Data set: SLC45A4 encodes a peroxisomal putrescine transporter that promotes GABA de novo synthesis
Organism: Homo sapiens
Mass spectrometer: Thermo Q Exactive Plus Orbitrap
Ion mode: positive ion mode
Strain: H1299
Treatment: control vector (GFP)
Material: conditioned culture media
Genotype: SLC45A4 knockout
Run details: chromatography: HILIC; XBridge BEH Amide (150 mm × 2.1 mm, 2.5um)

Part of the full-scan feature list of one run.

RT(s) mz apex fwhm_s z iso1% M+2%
828 211.096 4.3e4 6 - - -
829 327.201 4.7e4 13 - - -
829 433.284 4.3e4 18 - - -
829 228.150 4.2e4 64 - - -
829 181.134 5.0e4 145 - - -
830 183.113 4.6e4 9 - - -
830 216.980 4.4e4 56 - - -
830 213.160 4.8e4 170 - - -
831 194.998 7.0e4 165 - - -
832 237.134 4.6e4 83 - - -
832 101.060 5.1e4 267 - - -
833 244.227 4.8e4 137 - - -
833 169.002 4.3e4 11 - - -
834 183.113 4.6e4 23 - - -
835 141.102 4.3e4 5 - - -
835 210.930 4.3e4 16 - - -
838 266.174 4.4e4 5 - - -
838 184.118 4.8e4 78 - - -
838 503.331 4.7e4 10 - - -
838 344.207 4.3e4 58 - - -
839 473.302 4.5e4 3 - - -
839 139.087 4.4e4 141 - - -
840 310.222 4.4e4 19 - - -
840 185.165 4.4e4 56 - - -
841 183.077 4.6e4 63 - - -
842 209.139 5.0e4 486 - - -
842 197.128 4.5e4 86 - - -
842 143.082 4.3e4 48 - - -
843 287.100 4.4e4 33 - - -
843 200.201 4.2e4 10 - - -
844 420.280 4.3e4 2 - - -
844 650.396 4.3e4 4 - - -
844 114.067 5.2e4 143 - - -
845 310.222 4.5e4 13 - - -
845 724.469 4.3e4 3 - - -
847 178.073 4.7e4 5 - - -
847 84.056 6.7e4 519 - - -
847 151.087 4.6e4 84 - - -
854 650.396 4.4e4 5 - - -
861 650.397 4.7e4 12 - - -
862 437.793 4.2e4 5 - - -
863 157.084 4.4e4 23 - - -
870 178.134 4.6e4 94 - - -
870 393.298 5.7e4 119 - - -
870 272.259 4.3e4 8 - - -
870 155.076 4.7e4 56 - - -
872 584.357 4.3e4 12 - - -
874 335.182 5.7e4 103 - - -
875 296.101 4.4e4 47 - - -
880 266.174 4.3e4 25 - - -
880 150.076 4.2e4 19 - - -
880 429.276 4.3e4 12 - - -
882 200.968 7.6e4 165 - - -
882 503.330 5.7e4 31 - - -
883 186.953 6.6e4 176 - - -
883 278.212 4.4e4 59 - - -
884 146.165 4.5e4 5 - - -
885 433.284 4.2e4 11 - - -
886 210.930 4.3e4 49 - - -
887 196.155 4.3e4 5 - - -
887 366.140 4.9e4 94 - - -
888 230.248 6.6e4 452 - - -
888 230.917 5.2e4 123 - - -
889 253.045 4.9e4 119 - - -
889 216.980 4.3e4 30 - - -
889 178.123 1.9e5 148 - - -
890 185.165 4.4e4 9 - - -
891 473.302 4.2e4 6 - - -
893 371.252 5.2e4 50 - - -
893 131.082 4.2e4 39 - - -
894 399.178 5.1e4 119 - - -
894 153.103 4.5e4 27 - - -
894 429.275 5.1e4 11 - - -
894 215.125 5.1e4 86 - - -
899 256.264 4.6e4 19 - - -
899 150.076 4.4e4 11 - - -
899 310.222 4.2e4 29 - - -
901 240.885 5.5e4 110 - - -
902 287.100 4.2e4 6 - - -
903 241.148 4.3e4 21 - - -
903 446.260 4.2e4 9 - - -
903 650.396 4.2e4 11 - - -
911 197.968 4.9e4 107 - - -
913 97.065 4.4e4 67 - - -
916 178.881 4.7e4 68 - - -
917 157.050 4.3e4 6 - - -
917 107.967 6.5e4 149 - - -
919 119.086 5.7e4 142 - - -
923 309.218 4.7e4 41 - - -
923 184.889 9.7e4 142 - - -
923 503.330 6.0e4 29 - - -
923 628.383 4.8e4 9 - - -
923 564.360 6.1e4 264 - - -
923 540.330 4.8e4 12 - - -
924 473.302 6.4e4 36 - - -
924 584.357 5.1e4 13 - - -
926 168.946 4.7e4 38 - - -
926 239.978 4.7e4 36 - - -
928 437.793 4.3e4 14 - - -
928 89.116 4.7e4 40 - - -
